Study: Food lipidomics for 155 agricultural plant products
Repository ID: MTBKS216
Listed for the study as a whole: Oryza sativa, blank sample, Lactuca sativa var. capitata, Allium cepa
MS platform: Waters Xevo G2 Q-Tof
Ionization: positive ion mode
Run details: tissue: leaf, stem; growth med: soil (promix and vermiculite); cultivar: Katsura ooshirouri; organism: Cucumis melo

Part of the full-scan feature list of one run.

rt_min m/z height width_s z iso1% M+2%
0.91 213.1811 4.7e2 1 - - -
0.92 171.1517 7.9e2 2 - - -
0.93 170.1306 7.9e2 3 - - -
0.93 171.1479 7.4e2 4 - - -
0.93 293.2128 4.9e2 5 - - -
0.93 111.0907 4.1e2 1 - - -
0.94 325.2316 4.2e2 2 - - -
0.94 279.1526 3.4e2 2 - - -
0.94 324.2358 1.4e3 8 - - -
0.94 454.3208 4.8e2 4 - - -
0.94 199.1731 4.8e2 3 - - -
0.95 149.9324 8.4e2 8 - - -
0.96 128.1055 6.3e2 3 - - -
0.97 155.9767 3.0e2 4 - - -
0.97 149.0237 5.4e2 2 - - -
0.98 435.2927 1.1e3 7 - - -
0.98 203.1031 5.0e2 4 - - -
0.98 181.1222 9.7e2 8 - - -
0.98 144.9827 5.5e2 4 - - -
0.98 454.3288 4.8e2 5 - - -
0.99 277.1815 6.6e2 4 - - -
1.01 155.1060 3.9e2 3 - - -
1.03 171.1465 1.0e3 6 - - -
1.03 181.1521 6.6e2 3 - - -
1.03 227.1979 4.4e2 2 - - -
1.03 408.2917 3.2e2 2 - - -
1.04 295.2081 9.8e2 2 - - -
1.04 171.1332 6.7e2 2 - - -
1.04 317.1962 3.6e2 2 - - -
1.04 199.1659 7.2e2 2 - - -
1.05 203.1077 6.0e2 3 - - -
1.05 222.1170 3.8e2 3 - - -
1.05 170.1276 8.9e2 2 - - -
1.05 277.1776 7.8e2 2 - - -
1.05 207.1569 3.4e2 5 - - -
1.06 171.1502 5.2e2 3 - - -
1.06 199.1729 4.9e2 2 - - -
1.06 144.9784 6.5e2 2 - - -
1.06 798.4963 5.1e2 1 - - -
1.06 111.0945 3.2e2 2 - - -
1.08 197.0018 3.8e2 4 - - -
1.09 391.2747 5.1e2 2 - - -
1.09 149.0189 4.4e2 4 - - -
1.09 294.2083 4.5e2 1 - - -
1.10 144.9850 3.9e2 3 - - -
1.10 156.1392 3.7e2 2 - - -
1.11 128.1081 4.5e2 2 - - -
1.12 171.1489 6.5e2 1 - - -
1.13 199.1716 5.1e2 2 - - -
1.14 196.9996 3.4e2 4 - - -
1.15 601.4182 3.3e2 3 1 44 -
1.16 147.9304 9.1e2 6 - - -
1.16 288.2528 3.2e2 5 - - -
1.16 149.9304 9.7e2 9 - - -
1.16 599.4082 8.3e2 5 - - -
1.16 190.9587 7.9e2 5 - - -
1.16 170.1300 7.1e2 3 - - -
1.17 297.1968 1.2e3 5 - - -
1.17 188.9556 1.0e3 1 - - -
1.17 197.0038 3.4e2 2 - - -
1.18 144.9825 5.1e2 5 - - -
1.18 235.1678 3.9e2 5 - - -
1.18 111.0893 3.4e2 2 - - -
1.18 600.4149 3.1e2 6 - - -
1.19 171.1513 9.0e2 3 - - -
1.20 128.1067 3.9e2 2 - - -
1.21 277.2132 8.4e2 4 - - -
1.21 190.9504 4.2e2 3 - - -
1.21 158.1564 3.2e2 2 - - -
1.21 170.1295 5.7e2 2 - - -
1.21 227.2009 3.6e2 6 - - -
1.22 275.2058 3.2e2 2 - - -
1.23 149.9276 6.9e2 2 - - -
1.24 169.1332 7.1e2 2 - - -
1.24 207.1575 6.5e2 1 - - -
1.24 185.1516 3.1e2 3 - - -
1.25 155.9760 5.2e2 2 - - -
1.25 340.1602 5.1e2 2 - - -
1.25 102.0910 3.2e2 3 - - -
1.26 171.1482 8.3e2 3 - - -
1.26 161.0635 1.4e3 5 - - -
1.26 311.1145 1.1e3 4 - - -
1.26 326.1428 5.4e2 2 - - -
1.27 149.9322 1.1e3 8 - - -
1.27 199.1688 5.4e2 4 - - -
1.27 142.1234 3.2e2 2 - - -
1.27 128.1069 3.7e2 2 - - -
1.28 190.9582 8.5e2 5 - - -
1.28 340.1499 4.6e2 1 - - -
1.28 267.1775 4.8e2 2 - - -
1.28 275.2006 3.5e2 2 - - -
1.28 601.4114 3.1e2 3 - - -
1.29 251.1762 3.5e2 2 - - -
1.29 694.3842 3.4e2 2 - - -
1.29 188.9577 7.8e2 8 - - -
1.29 209.0785 6.4e2 3 - - -
1.29 150.0274 5.0e2 2 - - -
1.30 326.1462 7.2e2 3 - - -
1.30 205.0865 1.0e3 3 - - -
1.30 190.9549 7.4e2 3 - - -
1.32 171.1509 7.0e2 1 - - -
1.32 368.1916 4.2e2 4 - - -
1.32 125.1061 3.3e2 3 - - -
1.32 150.0241 5.2e2 3 - - -
1.32 171.1329 5.0e2 1 - - -
1.32 267.1708 4.5e2 3 - - -
1.32 213.1795 3.1e2 2 - - -
1.33 476.2862 4.8e2 1 - - -
1.33 280.1639 3.1e2 4 - - -
1.33 191.0684 3.0e2 2 - - -
1.33 129.1023 6.3e2 1 - - -
1.33 267.1656 3.1e2 2 - - -
1.34 114.0882 6.0e2 1 - - -
1.34 144.9807 4.8e2 2 - - -
1.34 209.0726 5.8e2 2 - - -
1.35 519.3266 1.2e3 5 - - -
1.35 600.4158 3.4e2 4 - - -
1.35 391.2821 3.1e2 2 - - -
1.35 209.0870 3.1e2 2 - - -
1.35 209.0805 3.5e2 2 - - -
1.35 128.1072 3.0e2 9 - - -
1.37 205.0908 5.7e2 1 - - -
1.38 281.1628 1.4e3 4 1 28 -
1.38 301.2184 4.5e2 2 - - -
1.39 316.3223 7.5e2 5 - - -
1.40 199.1696 5.5e2 6 - - -
1.40 155.1064 3.0e2 4 - - -
1.40 171.1513 8.4e2 5 - - -
1.40 129.0995 5.3e2 2 - - -
1.41 170.1335 4.4e2 2 - - -
1.41 128.1113 3.1e2 2 - - -
1.41 155.9763 4.5e2 2 - - -
1.41 111.0906 3.8e2 7 - - -
1.41 199.1294 3.1e2 2 - - -
1.42 618.4282 3.8e2 4 - - -
1.42 602.4240 3.0e2 2 - - -
1.43 600.4043 3.5e2 2 - - -
1.43 147.9326 9.6e2 18 - - -
1.43 601.4219 8.3e2 8 - - -
1.43 190.9590 6.2e2 9 - - -
1.44 301.2163 3.7e2 2 - - -
1.44 602.4125 3.8e2 1 - - -
1.45 149.9290 8.0e2 2 - - -
1.46 618.4373 7.2e2 4 - - -
1.46 171.1473 6.8e2 3 - - -
1.47 600.4146 4.1e2 4 - - -
1.47 301.2195 4.2e2 5 - - -
1.47 476.2737 3.9e2 2 - - -
1.47 279.1611 3.8e2 2 - - -
1.48 111.0949 4.4e2 1 - - -
1.48 183.1474 3.3e2 5 - - -
1.49 118.0850 3.3e2 2 - - -
1.49 410.2836 3.2e2 1 - - -
1.49 213.1516 3.1e2 1 - - -
1.49 155.1159 4.5e2 1 - - -
1.49 147.9374 5.3e2 2 - - -
1.50 170.1289 7.8e2 12 - - -
1.50 188.9622 6.4e2 3 - - -
1.50 197.0012 3.3e2 2 - - -
1.50 599.4142 4.5e2 4 - - -
1.50 169.1326 4.2e2 2 - - -
1.51 391.2795 5.7e2 2 - - -
1.51 277.2170 4.9e2 1 - - -
1.51 532.3474 1.4e3 5 - - -
1.51 227.1985 3.9e2 3 - - -
1.52 188.9589 7.0e2 3 - - -
1.53 546.3580 7.8e2 2 - - -
1.53 114.0904 3.3e2 5 - - -
1.53 533.3552 3.9e2 4 - - -
1.53 411.2764 3.6e2 3 - - -
1.54 537.2994 8.9e2 6 1 37 -
1.55 169.1289 4.4e2 2 - - -
1.55 410.2695 1.1e3 2 - - -
1.55 190.9543 5.3e2 1 - - -
1.56 518.3282 7.3e2 2 - - -
1.56 199.1663 3.9e2 1 - - -
1.56 221.1563 3.9e2 2 - - -
1.56 111.0922 3.9e2 4 - - -
1.56 619.4291 5.1e2 1 - - -
1.56 391.2749 4.5e2 1 - - -
1.56 332.3134 4.7e2 2 - - -
1.56 546.3661 3.9e2 2 - - -
1.56 383.2775 3.7e2 1 - - -
1.56 1036.8096 3.5e2 1 - - -
1.57 602.4235 4.6e2 4 - - -
1.57 169.1350 3.6e2 2 - - -
1.57 301.2260 3.2e2 2 - - -
1.57 688.5018 3.1e2 2 - - -
1.58 518.3216 3.8e2 2 - - -
1.59 1036.8208 1.2e3 2 - - -
1.59 190.9595 9.5e2 2 - - -
1.59 521.3356 6.4e2 1 - - -
1.59 219.1711 3.8e2 1 - - -
1.59 1382.4206 3.8e2 2 - - -
1.59 354.2774 3.4e2 2 - - -
1.59 583.4121 8.4e2 2 - - -
1.59 584.4016 3.8e2 3 - - -
1.59 149.0221 6.1e2 5 - - -
1.59 169.1313 4.2e2 2 - - -
1.59 1382.7755 3.1e2 2 - - -
